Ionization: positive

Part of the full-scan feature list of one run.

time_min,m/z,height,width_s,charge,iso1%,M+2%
0.95,558.093,5.8e1,3,-,-,-
0.96,1139.267,1.1e2,3,-,-,-
0.96,134.049,7.5e1,15,-,-,-
0.96,576.116,6.8e1,3,-,-,-
0.96,799.142,7.6e1,4,-,-,-
0.96,175.125,4.6e1,4,-,-,-
0.97,861.129,6.4e1,6,-,-,-
0.97,585.108,6.4e1,4,-,-,-
0.97,776.118,5.0e1,4,-,-,-
0.98,1239.202,8.5e1,5,-,-,-
0.98,264.039,5.2e1,5,-,-,-
0.99,565.066,3.0e1,4,-,-,-
1.01,123.051,4.5e1,3,-,-,-
1.01,182.088,2.1e1,5,-,-,-
1.02,912.025,1.9e1,4,-,-,-
1.02,276.124,1.7e1,6,-,-,-
1.02,874.095,3.7e1,7,-,-,-
1.03,145.055,5.4e1,5,-,-,-
1.03,776.132,5.3e1,4,-,-,-
1.03,783.201,3.0e1,4,-,-,-
1.04,133.063,1.6e1,7,-,-,-
1.04,741.177,1.5e1,6,-,-,-
1.05,384.091,7.3e1,3,-,-,-
1.05,543.131,5.7e1,4,-,-,-
1.05,524.202,4.0e1,3,-,-,-
1.06,127.041,8.1e1,11,-,-,-
1.06,396.039,6.9e1,7,-,-,-
1.06,838.138,2.1e1,5,-,-,-
1.08,495.024,5.3e1,4,-,-,-
1.08,489.183,2.3e1,4,-,-,-
1.09,115.042,2.1e1,5,-,-,-
1.12,123.047,5.6e1,11,-,-,-
1.12,174.896,2.0e1,4,-,-,-
1.12,333.960,1.0e1,3,-,-,-
1.12,165.058,5.7e1,6,-,-,-
1.14,147.079,5.5e1,4,-,-,-
1.14,477.162,1.7e1,4,-,-,-
1.15,157.017,3.3e1,9,-,-,-
1.15,463.074,1.9e1,5,-,-,-
1.16,265.015,2.7e1,5,-,-,-
1.16,145.056,2.3e1,3,-,-,-
1.16,175.031,1.1e1,5,-,-,-
1.17,139.038,3.0e1,5,-,-,-
1.17,116.074,1.7e1,4,-,-,-
1.17,124.044,1.4e1,4,-,-,-
1.18,138.057,3.0e1,7,-,-,-
1.18,462.177,9.1e0,4,-,-,-
1.18,139.043,3.6e1,4,-,-,-
1.18,593.021,1.0e1,3,-,-,-
1.18,105.118,1.0e1,4,-,-,-
1.21,158.961,1.5e1,3,-,-,-
1.22,130.052,7.1e1,4,-,-,-
1.22,189.053,2.3e1,6,-,-,-
1.23,276.124,7.1e1,3,-,-,-
1.23,276.002,5.1e1,13,-,-,-
1.23,588.078,2.0e1,6,-,-,-
1.23,148.068,8.6e1,6,-,-,-
1.23,348.079,1.7e1,4,-,-,-
1.25,101.027,1.0e1,3,-,-,-
1.26,141.967,2.8e1,5,-,-,-
1.28,487.049,1.2e1,2,-,-,-
1.29,127.042,5.6e1,10,-,-,-
1.29,145.055,2.8e1,4,-,-,-
1.29,115.041,2.1e1,7,-,-,-
1.30,152.061,6.7e1,4,-,-,-
1.31,324.025,8.5e0,4,-,-,-
1.33,165.060,4.3e1,8,-,-,-
1.34,113.963,2.0e1,7,-,-,-
1.34,452.991,1.2e1,7,-,-,-
1.34,130.052,6.6e1,3,-,-,-
1.34,141.964,3.2e1,5,-,-,-
1.36,314.993,9.1e0,5,-,-,-
1.36,116.069,9.1e0,8,-,-,-
1.37,148.061,4.7e1,4,-,-,-
1.37,130.966,1.5e1,9,-,-,-
1.38,130.056,5.1e1,4,-,-,-
1.38,112.050,6.1e0,5,-,-,-
1.38,112.967,4.1e0,5,-,-,-
1.39,158.969,2.3e1,5,-,-,-
1.40,165.056,5.0e1,6,-,-,-
1.40,151.069,2.2e1,3,-,-,-
1.40,128.956,2.2e1,9,-,-,-
1.40,163.112,8.2e0,5,-,-,-
1.40,138.053,1.5e1,5,-,-,-
1.40,401.986,5.7e0,4,-,-,-
1.41,133.033,1.1e2,5,-,-,-
1.41,203.047,8.4e0,6,-,-,-
1.42,104.056,4.1e1,6,-,-,-
1.42,101.021,1.0e1,4,-,-,-
1.44,263.025,3.9e1,4,-,-,-
1.44,127.039,2.6e1,6,-,-,-
1.44,287.978,1.1e1,4,-,-,-
1.44,114.071,1.0e1,5,-,-,-
1.45,163.103,1.2e1,6,-,-,-
1.45,148.066,4.8e1,7,-,-,-
1.46,182.973,4.1e0,6,-,-,-
1.47,101.026,1.1e1,8,-,-,-
1.47,432.958,5.1e0,4,-,-,-
1.49,113.027,6.5e1,5,-,-,-
1.49,261.053,2.2e1,6,-,-,-
